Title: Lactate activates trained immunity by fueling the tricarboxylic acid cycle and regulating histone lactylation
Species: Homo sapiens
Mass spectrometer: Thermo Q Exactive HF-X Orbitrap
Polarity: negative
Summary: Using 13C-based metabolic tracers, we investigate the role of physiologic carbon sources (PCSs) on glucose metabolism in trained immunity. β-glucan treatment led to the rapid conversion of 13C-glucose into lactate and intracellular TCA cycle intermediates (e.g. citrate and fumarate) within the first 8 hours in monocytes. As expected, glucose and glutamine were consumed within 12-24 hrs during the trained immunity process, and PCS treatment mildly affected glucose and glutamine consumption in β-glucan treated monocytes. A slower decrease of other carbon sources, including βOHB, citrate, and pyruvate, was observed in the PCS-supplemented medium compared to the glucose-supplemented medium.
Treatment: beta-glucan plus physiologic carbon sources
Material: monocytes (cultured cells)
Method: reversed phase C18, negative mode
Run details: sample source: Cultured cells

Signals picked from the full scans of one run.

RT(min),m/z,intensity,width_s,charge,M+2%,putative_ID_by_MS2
9.44,299.259,3.4e5,4,1,-,
9.44,130.944,3.2e5,6,-,-,
9.46,293.179,1.6e6,3,1,4,
9.46,325.184,1.4e6,5,1,4,
9.47,347.259,5.5e5,3,1,-,C22H36O3 [M-H]-
9.49,507.272,8.8e5,4,1,4,
9.52,100.934,9.4e5,3,-,-,
9.52,115.921,6.3e5,5,-,-,
9.52,643.290,5.7e5,3,1,7,LPI 22:6; C31H49O12P [M-H]-
9.52,434.237,4.6e5,3,1,4,C24H36NO4S-
9.53,619.291,1.0e7,3,1,6,LPI 20:4; C29H49O12P [M-H]-
9.53,386.237,1.7e6,3,1,4,
9.53,410.237,3.1e5,3,1,-,
9.54,568.269,8.8e5,4,1,4,C28H43NO9P-
9.54,110.976,4.0e5,10,-,-,
9.55,555.274,1.3e6,3,1,5,LPG 22:6; C28H45O9P [M-H]-
9.55,595.289,1.3e6,4,1,6,LPI 18:2; C27H49O12P [M-H]-
9.56,100.934,1.0e6,4,-,-,
9.56,367.244,8.3e5,32,1,34,
9.58,112.986,9.8e5,9,-,-,C2F3O2-
9.58,271.228,3.4e5,2,1,-,C16H31O3-
9.59,507.272,2.8e6,3,1,3,
9.62,251.201,1.1e6,3,1,1,
9.62,100.934,9.7e5,5,-,-,
9.63,115.921,7.3e5,6,-,-,
9.63,112.052,5.3e5,8,-,-,
9.64,112.986,8.8e5,5,-,-,C2F3O2-
9.64,89.024,6.8e5,6,-,-,
9.65,691.539,3.7e5,8,1,11,
9.66,483.272,5.9e5,3,1,3,LPG 16:0; C22H45O9P [M-H]-
9.67,339.200,3.3e5,5,1,6,
9.68,524.278,8.9e6,3,1,4,
9.68,612.333,4.7e6,3,1,6,LPC 22:6; C30H50NO7P [M+HCOO]-
9.69,500.278,1.5e6,3,1,4,
9.69,89.024,5.3e5,5,-,-,
9.69,362.237,3.5e5,3,1,4,
9.70,588.331,1.6e6,4,1,5,LPC 20:4; C28H50NO7P [M+HCOO]-
9.71,476.278,5.4e5,3,1,4,LPE 18:2; C23H44NO7P [M-H]-
9.72,564.331,9.4e5,3,1,5,LPC 18:2; C26H50NO7P [M+HCOO]-
9.72,571.289,3.2e5,3,1,-,
9.72,115.921,2.9e5,4,-,-,
9.73,509.267,6.7e6,5,1,4,C27H42O7P-
9.73,100.934,6.0e5,3,-,-,
9.73,297.243,5.8e5,4,1,-,C18H33O3-
9.75,509.287,9.9e5,3,1,4,
9.76,483.273,5.2e6,3,1,26,LPG 16:0; C22H45O9P [M-H]-
9.77,524.277,2.0e7,3,1,4,
9.77,325.217,3.4e5,3,1,-,
9.77,612.332,1.5e7,3,1,6,LPC 22:6; C30H50NO7P [M+HCOO]-
9.77,461.267,1.0e6,3,1,3,C23H42O7P-
9.78,301.217,5.7e6,3,1,2,C20H29O2-
9.78,500.278,5.1e6,4,1,4,
9.78,227.202,4.5e5,3,1,-,
9.79,588.331,6.0e6,4,1,5,LPC 20:4; C28H50NO7P [M+HCOO]-
9.79,89.024,5.0e5,5,-,-,
9.81,476.278,3.8e6,3,1,3,LPE 18:2; C23H44NO7P [M-H]-
9.82,564.331,5.5e6,3,1,5,LPC 18:2; C26H50NO7P [M+HCOO]-
9.82,277.217,4.3e6,4,1,1,C18H29O2-
9.83,609.494,3.0e5,4,1,6,
9.84,509.288,2.2e6,3,1,3,
9.85,100.934,4.0e5,7,-,-,
9.86,115.921,2.9e5,8,-,-,
9.87,112.986,7.5e5,6,-,-,C2F3O2-
9.88,89.024,5.9e5,14,-,-,
9.88,452.278,5.2e5,3,1,3,LPE 16:0; C21H44NO7P [M-H]-
9.88,691.539,4.0e5,7,1,-,
9.88,489.277,2.9e5,3,1,-,
9.89,540.330,1.6e6,3,1,4,
9.89,526.293,7.1e5,3,1,-,LPE 22:5; C27H46NO7P [M-H]-
9.89,379.277,2.9e5,10,1,4,
9.90,614.348,6.2e5,3,1,7,LPC 22:5; C30H52NO7P [M+HCOO]-
9.91,253.217,3.8e6,4,1,1,
9.91,585.492,3.0e5,3,1,7,
9.94,473.282,3.4e5,3,1,-,C28H42O4P-
9.95,395.220,2.4e6,3,1,-,
9.95,367.244,2.2e6,3,1,29,
9.95,437.267,9.6e5,3,1,-,C21H42O7P-
9.95,110.976,6.0e5,3,-,-,
9.96,327.233,2.1e8,4,1,3,C22H31O2-
9.96,659.508,3.4e6,4,1,8,
9.96,81.810,2.2e6,4,-,-,
9.96,283.243,1.7e6,3,1,3,C21H31-
9.96,363.209,7.2e5,3,1,37,
9.96,81.810,6.1e5,4,-,-,
9.96,82.060,5.6e5,4,-,-,
9.96,326.830,3.1e5,2,1,-,
9.97,655.473,1.5e6,3,1,10,C44H63O4-
9.97,478.293,5.7e5,4,1,-,LPE 18:1; C23H46NO7P [M-H]-
9.97,393.241,3.1e5,2,1,-,
9.98,526.293,6.6e5,4,1,7,LPE 22:5; C27H46NO7P [M-H]-
9.98,460.283,5.2e5,4,1,-,
9.99,452.278,3.3e6,3,1,3,LPE 16:0; C21H44NO7P [M-H]-
9.99,566.346,4.1e5,3,1,-,LPC 18:1; C26H52NO7P [M+HCOO]-
9.99,614.347,2.9e5,3,1,-,LPC 22:5; C30H52NO7P [M+HCOO]-
10.00,540.330,1.0e7,3,1,4,LPC 16:0; C24H50NO7P [M+HCOO]-
10.03,303.233,1.5e8,3,1,2,C20H32O2 [M-H]-
10.03,75.810,1.6e6,3,-,-,
10.03,607.473,5.4e5,2,1,9,C40H63O4-
10.03,75.810,4.0e5,4,-,-,
10.03,76.060,3.6e5,3,-,-,
10.04,635.509,3.6e6,3,1,8,
10.04,463.282,1.4e6,3,1,4,C23H44O7P-
10.04,371.220,1.3e6,3,1,-,
10.04,110.976,6.9e5,2,-,-,
10.05,299.259,7.1e5,3,1,-,C18H35O3-
10.05,511.303,3.6e5,3,1,52,
10.06,367.244,2.6e6,4,1,36,
10.06,455.250,1.5e6,3,1,6,
10.06,407.257,7.8e5,3,1,-,C20H40O6P-
10.06,100.934,6.9e5,5,-,-,
10.07,279.233,1.5e8,3,1,2,
10.07,377.273,5.1e7,3,1,3,
10.07,478.294,7.4e6,3,1,3,LPE 18:1; C23H46NO7P [M-H]-
10.07,391.288,4.1e6,71,-,-,
10.07,611.509,2.9e6,3,1,7,
10.07,112.986,1.0e6,7,-,-,
10.07,325.238,9.4e5,3,1,-,
10.07,349.242,7.3e5,4,1,-,
10.07,469.265,6.1e5,3,1,7,C21H41O11-
10.07,347.220,5.9e5,3,1,-,
10.07,94.320,5.5e5,3,-,-,
10.07,559.473,4.0e5,3,1,13,
10.07,70.060,3.1e5,3,-,-,
10.07,405.304,3.1e5,3,-,-,
10.08,625.524,3.6e5,3,1,-,
10.09,566.347,2.6e6,4,1,5,LPC 18:1; C26H52NO7P [M+HCOO]-
10.09,390.268,1.2e6,3,1,5,
10.11,599.320,3.9e6,3,1,6,LPI 18:0; C27H53O12P [M-H]-
10.13,267.233,3.3e5,4,1,-,
10.14,329.249,2.3e7,7,1,3,C22H33O2-
10.14,511.303,9.1e5,4,1,4,LPG 18:0; C24H49O9P [M-H]-
10.14,100.934,3.6e5,3,-,-,
10.15,436.283,3.4e6,3,1,2,C21H43NO6P-
10.15,661.524,1.1e6,7,1,10,
10.17,100.934,2.9e5,4,-,-,
10.18,89.024,5.4e5,11,-,-,
10.18,524.335,3.5e5,4,1,-,C25H51NO8P-
10.20,112.986,6.7e5,4,-,-,
10.20,397.236,4.4e5,7,1,-,
10.23,305.249,9.9e6,4,1,2,C20H33O2-
10.23,637.524,6.1e5,4,1,7,
10.24,462.299,2.2e6,4,1,3,C23H46NO6P [M-H]-
10.26,255.233,1.4e7,4,1,1,
10.26,367.244,3.0e6,5,1,32,
10.26,112.986,1.1e6,5,1,-,
10.26,587.508,8.2e5,4,1,7,
10.26,379.277,4.6e5,12,-,-,
10.28,110.976,6.1e5,5,-,-,
10.28,365.247,3.2e5,3,1,-,
10.29,774.547,4.0e5,22,1,12,
10.29,375.275,3.8e5,3,1,-,
10.30,293.176,1.1e6,61,1,2,
10.30,480.309,6.1e5,3,1,5,
10.31,89.024,4.2e5,5,-,-,
10.32,112.986,8.1e5,4,-,-,
10.33,355.264,2.4e6,3,1,3,
10.34,568.362,3.8e5,4,1,4,
10.38,281.248,4.8e7,4,1,1,
10.38,367.244,3.0e6,5,1,35,
10.38,613.525,2.0e6,4,1,7,
10.38,747.520,1.4e6,3,1,12,PG 34:1; C40H77O10P [M-H]-
10.38,691.539,6.3e5,19,1,9,
10.38,349.236,6.1e5,4,1,-,C19H34NaO4-
10.38,70.313,5.0e5,4,-,-,
10.38,327.254,4.9e5,4,1,-,
10.38,100.934,4.6e5,4,-,-,
10.38,379.278,4.2e5,9,1,5,
10.38,94.320,3.4e5,6,-,-,
10.39,112.986,1.1e6,4,-,-,
10.39,110.976,7.3e5,5,-,-,
10.40,112.052,6.4e5,43,-,-,
10.41,663.540,6.0e5,4,1,9,C44H71O4-
10.42,331.264,1.2e7,3,1,2,
10.43,480.309,6.1e6,3,1,3,
10.48,568.363,3.0e6,4,1,5,LPC 18:0; C26H54NO7P [M+HCOO]-
10.49,762.511,5.7e5,10,1,11,PE 38:6; C43H74NO8P [M-H]-
10.50,112.052,4.8e5,3,-,-,
10.51,89.024,6.1e5,9,-,-,
10.54,307.264,1.9e6,3,1,2,
10.54,112.052,6.0e5,4,-,-,
10.54,89.024,5.6e5,3,-,-,
10.62,357.280,4.1e5,5,1,3,
10.62,850.565,9.0e5,13,1,13,PC 38:6; C46H80NO8P [M+HCOO]-
10.62,89.024,5.6e5,5,-,-,
10.62,112.052,5.1e5,8,-,-,
10.66,464.314,6.9e5,4,1,3,C23H47NO6P-
10.68,279.233,5.3e5,11,-,-,
10.70,89.024,5.9e5,9,-,-,
10.71,112.986,6.2e5,7,-,-,
10.79,333.280,4.1e5,4,1,2,
10.79,885.553,3.1e5,11,1,17,PI 38:4; C47H83O13P [M-H]-
10.81,89.024,4.6e5,2,-,-,
10.85,112.986,7.4e5,4,-,-,
10.85,393.278,4.5e5,3,1,34,
10.85,403.306,4.0e5,3,1,-,
10.85,110.976,3.0e5,4,-,-,
10.86,283.264,5.6e6,3,1,1,
10.86,392.292,7.7e5,71,1,1,
10.86,112.052,4.7e5,10,-,-,
10.86,351.252,3.0e5,5,1,2,C19H36NaO4-
